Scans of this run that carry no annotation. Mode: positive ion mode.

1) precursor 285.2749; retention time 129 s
<pre>
97.061 [40]
116.932 [25]
117.091 [44]
132.987 [23]
149.065 [38]
156.910 [45]
163.065 [30]
167.139 [37]
169.121 [23]
201.184 [44]
210.876 [32]
215.214 [47]
217.042 [53]
231.821 [27]
243.222 [23]
244.988 [35]
246.892 [28]
262.067 [32]
263.012 [29]
266.155 [40]
267.267 [45]
283.144 [47]
285.272 [100]
</pre>

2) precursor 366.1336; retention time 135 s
<pre>
117.089 [41]
174.190 [26]
179.209 [31]
212.080 [30]
237.878 [23]
252.126 [33]
265.240 [32]
284.136 [24]
288.065 [26]
294.225 [39]
304.164 [27]
309.144 [30]
331.856 [33]
342.233 [30]
347.055 [26]
347.318 [10]
366.137 [100]
</pre>

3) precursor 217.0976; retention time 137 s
<pre>
141.002 [91]
161.134 [56]
170.150 [100]
175.933 [47]
215.141 [68]
</pre>

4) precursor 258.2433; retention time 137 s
<pre>
95.083 [94]
102.948 [96]
115.041 [80]
115.107 [88]
117.091 [72]
130.964 [80]
135.116 [76]
201.153 [22]
215.038 [100]
218.944 [88]
242.201 [90]
258.246 [84]
</pre>

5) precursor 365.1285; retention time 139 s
<pre>
167.064 [55]
193.085 [70]
195.057 [100]
199.173 [65]
215.926 [93]
234.139 [82]
239.890 [55]
239.995 [22]
241.023 [62]
251.097 [58]
255.828 [43]
264.123 [67]
272.216 [20]
272.242 [20]
274.127 [60]
300.913 [90]
301.138 [62]
318.189 [60]
325.164 [52]
334.891 [53]
338.803 [33]
338.836 [20]
339.653 [32]
362.382 [37]
363.248 [57]
</pre>

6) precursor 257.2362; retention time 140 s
<pre>
109.104 [100]
139.148 [84]
159.981 [62]
167.149 [86]
195.071 [46]
210.931 [62]
219.070 [64]
239.114 [38]
255.233 [70]
</pre>

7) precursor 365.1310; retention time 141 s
<pre>
162.007 [12]
225.025 [77]
244.872 [60]
313.252 [100]
360.891 [31]
</pre>

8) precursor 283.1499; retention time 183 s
<pre>
81.049 [20]
97.067 [18]
125.057 [8]
149.136 [22]
151.060 [7]
163.114 [24]
167.075 [20]
203.843 [9]
205.081 [17]
211.015 [23]
213.183 [20]
215.199 [19]
216.175 [25]
217.157 [21]
219.009 [14]
222.136 [22]
223.122 [6]
229.093 [23]
242.068 [30]
243.234 [18]
247.136 [18]
249.149 [26]
265.154 [17]
266.146 [28]
267.144 [12]
271.980 [22]
281.094 [19]
281.137 [54]
283.150 [100]
</pre>

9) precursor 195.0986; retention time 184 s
<pre>
107.045 [34]
122.950 [44]
133.059 [28]
149.060 [26]
149.099 [32]
155.004 [32]
180.106 [23]
184.051 [23]
193.089 [100]
193.106 [49]
195.095 [34]
</pre>

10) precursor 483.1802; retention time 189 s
<pre>
137.020 [23]
151.038 [16]
163.040 [19]
181.050 [23]
182.047 [8]
205.940 [6]
212.995 [12]
216.955 [11]
226.057 [12]
250.061 [21]
253.145 [23]
254.093 [24]
265.137 [16]
283.278 [17]
299.173 [30]
302.802 [21]
315.119 [20]
329.298 [12]
349.154 [18]
351.158 [21]
369.132 [17]
371.012 [28]
385.035 [15]
393.221 [18]
401.058 [15]
443.164 [18]
445.152 [14]
461.779 [16]
470.018 [22]
480.056 [26]
481.160 [13]
481.204 [25]
481.260 [32]
483.182 [100]
</pre>

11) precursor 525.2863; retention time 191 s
<pre>
119.124 [5]
129.162 [31]
151.032 [38]
191.050 [38]
202.992 [5]
219.088 [28]
227.130 [28]
235.099 [36]
265.137 [34]
267.124 [28]
267.166 [38]
268.153 [14]
281.136 [100]
282.137 [25]
283.158 [34]
292.259 [21]
297.175 [39]
298.178 [26]
302.158 [5]
323.140 [33]
329.132 [29]
330.715 [33]
337.032 [26]
337.106 [41]
345.174 [41]
352.901 [17]
354.155 [27]
356.113 [26]
368.130 [45]
440.883 [5]
445.971 [47]
480.990 [33]
483.131 [38]
490.500 [40]
</pre>

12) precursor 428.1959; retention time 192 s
<pre>
121.066 [84]
123.051 [43]
125.006 [37]
137.097 [61]
178.052 [57]
178.999 [52]
181.047 [66]
183.104 [55]
183.997 [52]
184.068 [39]
184.994 [52]
185.084 [57]
201.091 [67]
206.106 [82]
207.099 [63]
209.111 [67]
211.090 [46]
221.105 [42]
228.999 [63]
237.017 [43]
242.031 [69]
243.095 [60]
261.118 [46]
266.159 [48]
267.144 [55]
268.169 [36]
327.203 [64]
341.233 [57]
408.161 [43]
411.125 [76]
414.150 [54]
417.155 [100]
425.203 [45]
426.208 [54]
426.271 [78]
426.370 [52]
</pre>

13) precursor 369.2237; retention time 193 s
<pre>
129.053 [34]
144.094 [41]
162.976 [23]
209.117 [27]
212.136 [25]
225.094 [31]
225.910 [21]
250.086 [22]
271.052 [29]
271.294 [26]
273.130 [30]
296.966 [11]
309.099 [34]
309.159 [28]
313.064 [34]
320.113 [33]
330.158 [13]
332.197 [27]
337.153 [18]
345.855 [25]
353.092 [37]
354.121 [23]
366.947 [34]
367.100 [16]
367.171 [55]
367.211 [80]
369.224 [100]
</pre>

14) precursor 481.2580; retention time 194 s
<pre>
123.047 [25]
136.976 [37]
137.060 [26]
167.039 [25]
211.137 [28]
223.094 [22]
227.019 [23]
231.031 [24]
235.093 [23]
237.112 [29]
239.148 [25]
242.068 [32]
251.097 [26]
253.136 [25]
265.098 [23]
271.121 [33]
275.087 [23]
277.098 [24]
281.141 [39]
283.077 [25]
283.156 [25]
285.177 [23]
315.122 [25]
319.104 [29]
343.103 [31]
345.215 [28]
351.057 [23]
373.157 [31]
390.246 [27]
399.203 [27]
433.157 [33]
438.100 [37]
451.178 [23]
470.122 [28]
478.940 [44]
481.258 [100]
</pre>

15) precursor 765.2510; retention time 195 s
<pre>
100.895 [70]
136.908 [47]
139.898 [53]
181.060 [52]
249.105 [53]
251.106 [86]
253.028 [56]
255.055 [47]
259.152 [42]
265.143 [48]
271.071 [58]
291.123 [52]
309.085 [48]
342.082 [61]
365.149 [67]
367.172 [61]
371.095 [64]
393.137 [62]
403.137 [52]
415.081 [47]
426.213 [67]
451.232 [53]
454.204 [56]
519.175 [41]
533.062 [48]
541.181 [56]
559.168 [92]
563.128 [100]
597.186 [56]
606.213 [73]
647.159 [64]
701.399 [69]
702.158 [53]
719.019 [45]
744.968 [52]
763.267 [42]
</pre>

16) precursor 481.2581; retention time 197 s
<pre>
137.058 [18]
161.056 [16]
167.034 [25]
181.055 [22]
182.055 [16]
199.106 [15]
201.099 [15]
225.145 [22]
227.120 [15]
231.085 [15]
248.101 [19]
248.882 [28]
249.111 [15]
253.034 [19]
253.098 [18]
256.086 [15]
257.039 [17]
258.148 [15]
263.131 [25]
267.157 [39]
268.172 [20]
283.144 [20]
298.137 [22]
316.127 [19]
317.122 [17]
324.842 [25]
333.090 [16]
342.757 [16]
343.217 [19]
361.084 [22]
371.199 [15]
373.107 [16]
433.078 [15]
461.299 [25]
464.258 [17]
481.252 [100]
</pre>

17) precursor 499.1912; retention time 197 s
<pre>
146.852 [10]
175.005 [11]
181.051 [18]
185.097 [15]
200.062 [9]
202.235 [14]
227.087 [12]
239.145 [11]
253.069 [13]
253.145 [10]
257.119 [10]
262.138 [9]
263.125 [8]
265.134 [9]
267.156 [12]
268.137 [10]
277.078 [8]
282.137 [10]
297.138 [9]
310.115 [11]
315.133 [8]
325.089 [9]
325.114 [10]
338.100 [9]
343.109 [13]
365.781 [14]
386.802 [11]
396.099 [11]
399.143 [13]
422.167 [11]
452.197 [8]
467.153 [12]
479.655 [9]
496.238 [9]
497.251 [19]
499.190 [100]
</pre>

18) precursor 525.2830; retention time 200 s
<pre>
137.056 [19]
159.082 [19]
163.073 [19]
177.087 [22]
181.048 [24]
185.082 [20]
189.096 [19]
203.068 [26]
212.101 [19]
214.088 [26]
219.099 [34]
220.100 [19]
236.790 [23]
258.058 [19]
267.132 [41]
267.161 [46]
268.162 [31]
269.148 [19]
271.068 [19]
281.136 [61]
282.158 [25]
283.156 [59]
284.156 [25]
291.025 [24]
295.135 [38]
327.154 [19]
330.122 [19]
333.069 [25]
363.816 [19]
365.089 [20]
383.692 [20]
389.146 [29]
464.280 [21]
510.289 [31]
523.264 [27]
525.286 [100]
</pre>

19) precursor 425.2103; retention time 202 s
<pre>
121.028 [69]
129.062 [78]
145.831 [74]
147.096 [78]
149.165 [78]
167.077 [83]
175.075 [100]
188.139 [80]
193.083 [61]
195.043 [52]
209.116 [70]
209.146 [76]
227.090 [80]
240.081 [61]
242.078 [76]
249.146 [54]
267.155 [65]
268.114 [67]
283.077 [54]
293.100 [59]
305.133 [52]
310.108 [57]
312.137 [72]
341.225 [56]
355.167 [56]
358.102 [65]
369.177 [65]
375.221 [74]
378.238 [74]
387.182 [56]
388.201 [82]
390.156 [83]
393.169 [78]
395.299 [69]
405.174 [72]
423.202 [80]
</pre>

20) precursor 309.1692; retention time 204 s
<pre>
107.086 [26]
118.864 [24]
133.067 [26]
163.078 [22]
167.075 [34]
169.056 [26]
171.083 [23]
177.131 [38]
181.049 [24]
191.011 [29]
197.119 [26]
201.099 [33]
202.031 [24]
213.131 [22]
219.079 [22]
225.127 [21]
226.961 [34]
237.068 [38]
239.172 [24]
249.114 [17]
250.108 [23]
257.144 [14]
260.002 [28]
265.069 [30]
287.086 [35]
289.052 [30]
291.116 [22]
291.154 [18]
293.096 [35]
293.123 [29]
293.188 [30]
296.061 [27]
297.100 [34]
307.115 [20]
307.150 [43]
309.168 [100]
</pre>

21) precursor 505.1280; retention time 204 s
<pre>
132.994 [9]
135.114 [12]
138.101 [8]
158.064 [8]
163.070 [8]
164.053 [9]
166.132 [8]
191.147 [15]
192.160 [9]
206.086 [12]
209.154 [25]
210.150 [9]
211.148 [9]
211.174 [12]
237.075 [7]
255.134 [11]
257.796 [9]
261.111 [10]
261.149 [8]
265.101 [10]
267.158 [7]
295.117 [13]
311.125 [9]
325.082 [8]
343.107 [7]
374.181 [7]
382.185 [9]
403.257 [12]
421.080 [10]
427.751 [12]
467.351 [10]
472.260 [11]
489.315 [8]
502.255 [8]
503.133 [8]
505.130 [100]
</pre>

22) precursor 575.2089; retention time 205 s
<pre>
125.104 [22]
185.027 [27]
207.096 [35]
208.059 [19]
237.023 [24]
253.256 [18]
257.116 [26]
259.182 [42]
281.111 [19]
285.143 [28]
291.127 [23]
293.134 [26]
309.173 [26]
323.183 [22]
323.262 [24]
325.197 [29]
335.164 [32]
336.101 [19]
341.192 [19]
366.105 [28]
383.766 [22]
387.123 [28]
407.107 [26]
412.106 [29]
413.141 [29]
468.186 [17]
477.060 [24]
487.116 [37]
496.127 [23]
505.132 [50]
521.191 [28]
527.659 [32]
531.235 [19]
572.343 [24]
573.191 [25]
575.210 [100]
</pre>

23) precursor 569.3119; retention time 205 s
<pre>
121.066 [32]
159.082 [34]
161.989 [50]
179.956 [37]
181.071 [29]
211.030 [34]
235.108 [38]
249.111 [41]
267.254 [36]
276.893 [28]
285.180 [41]
287.096 [32]
291.045 [36]
293.127 [42]
307.159 [66]
309.169 [39]
312.172 [31]
313.098 [38]
319.099 [40]
323.129 [32]
361.167 [46]
362.166 [45]
367.218 [39]
369.223 [35]
370.034 [29]
375.325 [38]
376.151 [30]
383.985 [31]
388.958 [47]
406.194 [37]
540.195 [38]
541.681 [30]
554.786 [38]
567.260 [33]
567.297 [30]
569.314 [100]
</pre>

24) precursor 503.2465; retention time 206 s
<pre>
107.047 [34]
107.089 [31]
109.101 [31]
121.106 [29]
122.073 [26]
133.102 [37]
135.084 [27]
136.016 [33]
137.103 [30]
163.073 [24]
177.171 [31]
181.054 [28]
191.147 [52]
193.161 [27]
193.172 [31]
196.971 [26]
206.157 [49]
209.156 [100]
210.151 [23]
211.167 [71]
221.220 [26]
239.123 [30]
239.847 [24]
267.157 [26]
285.090 [26]
291.100 [23]
333.112 [35]
371.200 [52]
373.220 [52]
383.139 [28]
407.152 [31]
439.205 [30]
457.145 [27]
457.354 [26]
488.206 [26]
501.261 [24]
</pre>

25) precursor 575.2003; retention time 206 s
<pre>
184.072 [38]
197.027 [34]
203.029 [39]
205.118 [35]
228.818 [32]
237.096 [27]
246.736 [27]
261.111 [25]
263.041 [37]
267.040 [28]
267.144 [34]
279.169 [32]
287.059 [34]
307.150 [41]
321.133 [34]
322.947 [39]
325.168 [26]
337.124 [25]
345.123 [47]
349.094 [33]
357.052 [25]
365.132 [37]
379.257 [34]
394.224 [44]
406.349 [32]
414.129 [30]
419.848 [32]
421.117 [29]
424.210 [44]
438.088 [36]
494.064 [35]
506.148 [29]
522.164 [31]
543.123 [49]
568.626 [30]
575.209 [100]
</pre>

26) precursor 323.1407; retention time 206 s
<pre>
137.097 [51]
140.068 [50]
153.050 [62]
153.082 [75]
177.113 [75]
181.046 [78]
193.163 [47]
199.061 [54]
205.116 [51]
215.141 [53]
218.120 [62]
220.221 [53]
222.157 [50]
249.246 [41]
257.793 [72]
263.119 [53]
266.740 [41]
277.095 [72]
281.025 [68]
281.106 [43]
281.138 [42]
285.275 [57]
287.117 [61]
291.066 [100]
299.093 [100]
304.091 [63]
304.130 [79]
307.199 [68]
307.920 [46]
308.155 [50]
309.124 [53]
317.253 [68]
320.904 [59]
321.115 [57]
321.144 [49]
321.159 [46]
</pre>

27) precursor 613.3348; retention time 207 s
<pre>
135.986 [19]
181.047 [19]
181.084 [20]
184.080 [18]
216.955 [23]
265.111 [17]
267.161 [25]
275.127 [18]
283.154 [21]
293.219 [29]
309.166 [23]
343.109 [20]
345.164 [15]
359.162 [19]
365.199 [19]
367.203 [17]
369.219 [21]
374.104 [16]
380.095 [16]
393.177 [16]
411.174 [22]
411.994 [24]
476.196 [19]
505.315 [27]
516.142 [16]
517.513 [22]
539.937 [15]
548.205 [22]
556.616 [18]
561.690 [26]
564.159 [21]
593.360 [14]
597.270 [24]
610.318 [15]
611.341 [14]
613.342 [100]
</pre>

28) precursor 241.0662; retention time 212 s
<pre>
94.953 [52]
129.051 [49]
133.081 [70]
137.093 [13]
152.155 [46]
153.124 [36]
159.082 [33]
160.075 [60]
161.134 [40]
167.064 [33]
168.123 [20]
181.047 [100]
205.193 [54]
221.075 [60]
221.111 [49]
221.152 [56]
222.997 [15]
226.144 [42]
228.093 [70]
232.072 [15]
239.092 [25]
239.136 [50]
</pre>

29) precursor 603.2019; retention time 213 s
<pre>
147.079 [6]
151.045 [9]
181.066 [9]
203.082 [11]
235.099 [9]
263.118 [8]
278.186 [6]
283.097 [7]
293.144 [11]
301.055 [9]
309.160 [8]
313.147 [7]
315.674 [7]
323.108 [7]
327.127 [8]
331.114 [9]
337.098 [6]
345.130 [7]
355.178 [8]
363.065 [8]
363.154 [7]
365.135 [7]
372.704 [7]
386.074 [6]
391.258 [8]
404.117 [10]
407.196 [7]
444.241 [12]
468.552 [8]
491.227 [8]
493.042 [6]
558.656 [9]
562.326 [9]
579.187 [7]
592.328 [7]
603.209 [100]
</pre>

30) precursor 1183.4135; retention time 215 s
<pre>
127.037 [9]
185.046 [9]
233.917 [9]
265.098 [15]
360.139 [8]
377.035 [9]
383.155 [8]
384.976 [7]
393.083 [11]
416.076 [7]
440.144 [12]
441.147 [11]
442.155 [8]
457.115 [7]
463.199 [10]
473.152 [9]
481.103 [10]
492.172 [8]
496.123 [12]
575.204 [9]
602.212 [8]
602.710 [7]
603.013 [8]
603.067 [9]
603.205 [100]
604.118 [9]
604.207 [27]
605.215 [17]
607.224 [8]
683.181 [7]
790.729 [7]
885.287 [8]
893.258 [7]
895.287 [7]
950.166 [10]
1061.219 [7]
</pre>

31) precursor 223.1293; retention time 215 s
<pre>
81.029 [13]
106.076 [33]
117.070 [33]
133.061 [41]
135.909 [35]
153.107 [37]
156.041 [32]
165.128 [19]
166.029 [38]
166.127 [14]
167.108 [22]
169.085 [39]
169.121 [37]
175.048 [59]
177.087 [31]
177.129 [43]
195.057 [30]
205.081 [27]
205.101 [44]
213.064 [35]
213.114 [11]
216.117 [15]
217.224 [42]
221.118 [37]
223.129 [100]
</pre>

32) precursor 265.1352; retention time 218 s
<pre>
104.984 [40]
105.096 [54]
115.048 [46]
129.067 [44]
129.832 [23]
130.048 [46]
157.065 [37]
159.090 [48]
162.063 [42]
173.060 [68]
174.064 [46]
176.042 [52]
187.063 [49]
190.060 [32]
190.138 [51]
191.081 [45]
191.105 [43]
205.079 [42]
205.963 [25]
209.113 [37]
212.113 [35]
213.044 [32]
214.132 [38]
219.091 [30]
224.125 [51]
225.110 [36]
227.073 [40]
231.140 [44]
239.044 [43]
245.050 [41]
246.142 [32]
249.049 [45]
249.107 [44]
249.151 [29]
253.253 [35]
263.127 [100]
</pre>

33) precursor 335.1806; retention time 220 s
<pre>
96.127 [24]
143.104 [30]
159.117 [9]
160.990 [25]
165.791 [4]
181.071 [9]
205.010 [16]
205.124 [40]
205.989 [22]
206.049 [24]
219.097 [28]
231.173 [28]
237.109 [26]
239.004 [29]
242.106 [26]
248.314 [26]
261.037 [27]
264.088 [20]
279.043 [16]
279.170 [20]
287.360 [29]
299.166 [31]
300.158 [37]
306.160 [22]
308.212 [28]
312.011 [27]
315.162 [26]
319.840 [28]
320.655 [28]
333.080 [26]
333.168 [69]
335.182 [100]
</pre>

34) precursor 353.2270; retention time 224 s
<pre>
114.093 [18]
123.836 [6]
124.995 [16]
135.119 [13]
197.114 [13]
204.256 [13]
217.127 [25]
232.085 [17]
235.930 [16]
240.001 [10]
271.098 [15]
291.195 [13]
292.167 [21]
293.942 [7]
297.134 [11]
314.903 [21]
315.119 [14]
319.099 [11]
323.115 [12]
346.125 [23]
351.034 [8]
351.076 [18]
351.134 [14]
351.175 [40]
351.209 [50]
353.226 [100]
</pre>

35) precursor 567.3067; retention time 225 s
<pre>
181.048 [100]
205.144 [40]
218.155 [56]
231.103 [41]
260.102 [49]
274.098 [61]
283.087 [46]
283.161 [55]
287.154 [53]
295.175 [43]
307.138 [55]
307.150 [42]
307.158 [62]
321.151 [41]
323.190 [51]
341.133 [40]
343.096 [48]
345.896 [53]
383.209 [55]
397.193 [42]
437.126 [42]
447.140 [48]
463.114 [44]
466.263 [44]
467.248 [49]
468.121 [46]
486.194 [45]
490.152 [48]
497.161 [41]
505.176 [51]
521.132 [52]
523.666 [52]
538.559 [49]
557.311 [44]
565.076 [41]
565.203 [47]
</pre>

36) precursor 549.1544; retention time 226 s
<pre>
106.037 [19]
137.065 [25]
191.155 [22]
220.233 [22]
223.039 [18]
233.082 [17]
235.072 [21]
235.099 [18]
249.048 [26]
313.105 [20]
319.192 [14]
323.162 [15]
327.070 [16]
331.186 [18]
337.104 [47]
337.171 [19]
338.107 [26]
357.139 [22]
365.140 [17]
366.131 [25]
371.230 [18]
379.230 [16]
383.205 [27]
395.149 [14]
419.301 [20]
445.681 [19]
448.029 [16]
448.088 [25]
449.361 [13]
499.302 [18]
502.157 [15]
511.302 [17]
525.129 [19]
547.171 [29]
547.236 [17]
549.162 [100]
</pre>

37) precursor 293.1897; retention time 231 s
<pre>
105.065 [32]
111.063 [42]
151.116 [42]
157.057 [39]
159.067 [38]
167.142 [28]
176.074 [34]
185.046 [29]
194.087 [100]
194.119 [35]
202.133 [44]
204.122 [39]
211.131 [34]
212.097 [78]
214.071 [31]
217.154 [28]
231.112 [43]
239.194 [29]
251.078 [49]
257.122 [40]
259.124 [28]
259.156 [36]
259.201 [31]
266.188 [40]
273.028 [35]
273.107 [44]
279.798 [40]
281.202 [32]
282.174 [38]
283.164 [28]
284.163 [37]
291.160 [34]
</pre>

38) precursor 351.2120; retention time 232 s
<pre>
83.992 [11]
88.974 [7]
97.855 [8]
119.085 [6]
131.002 [8]
133.104 [7]
151.008 [11]
161.099 [9]
177.124 [8]
192.105 [7]
193.075 [6]
197.117 [8]
205.130 [9]
207.061 [11]
207.139 [9]
211.119 [9]
216.096 [11]
218.041 [10]
222.118 [8]
224.805 [7]
231.094 [9]
235.053 [8]
236.104 [7]
239.117 [12]
243.166 [6]
257.113 [8]
259.089 [7]
276.118 [7]
289.140 [6]
291.110 [7]
306.156 [7]
307.157 [8]
311.079 [9]
334.214 [8]
349.165 [6]
351.211 [100]
</pre>

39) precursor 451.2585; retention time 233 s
<pre>
151.037 [32]
159.119 [28]
163.040 [35]
181.119 [35]
205.132 [33]
209.074 [35]
232.127 [31]
251.158 [42]
257.148 [31]
259.149 [43]
263.122 [40]
267.159 [100]
272.194 [28]
275.143 [28]
276.115 [41]
282.093 [28]
283.110 [37]
295.172 [34]
309.152 [30]
329.110 [33]
335.164 [35]
351.112 [37]
351.194 [39]
357.681 [31]
372.239 [31]
399.135 [31]
403.145 [29]
406.052 [29]
411.134 [28]
415.249 [30]
434.222 [49]
447.237 [37]
449.099 [37]
449.191 [39]
449.234 [58]
449.243 [31]
</pre>

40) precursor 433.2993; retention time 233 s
<pre>
109.065 [27]
161.063 [31]
165.092 [34]
167.082 [35]
205.128 [34]
207.098 [33]
225.130 [42]
225.151 [50]
233.083 [39]
233.113 [30]
235.144 [37]
240.192 [34]
243.094 [29]
249.149 [100]
251.160 [75]
252.123 [28]
252.183 [46]
257.125 [31]
261.100 [42]
281.088 [27]
297.121 [38]
320.063 [32]
321.072 [33]
322.139 [34]
331.110 [27]
335.182 [32]
340.153 [43]
353.163 [34]
378.230 [31]
397.145 [31]
414.263 [28]
416.112 [27]
416.226 [35]
417.214 [41]
430.894 [30]
431.257 [29]
</pre>

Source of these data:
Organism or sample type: Homo sapiens
Mass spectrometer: maXis
Sample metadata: clinical group: healthy; extract: ethanol-water (1:1); material: skin swab; method: electrospray ionization (positive), C18 reverse phase, maXis Impact
Dataset: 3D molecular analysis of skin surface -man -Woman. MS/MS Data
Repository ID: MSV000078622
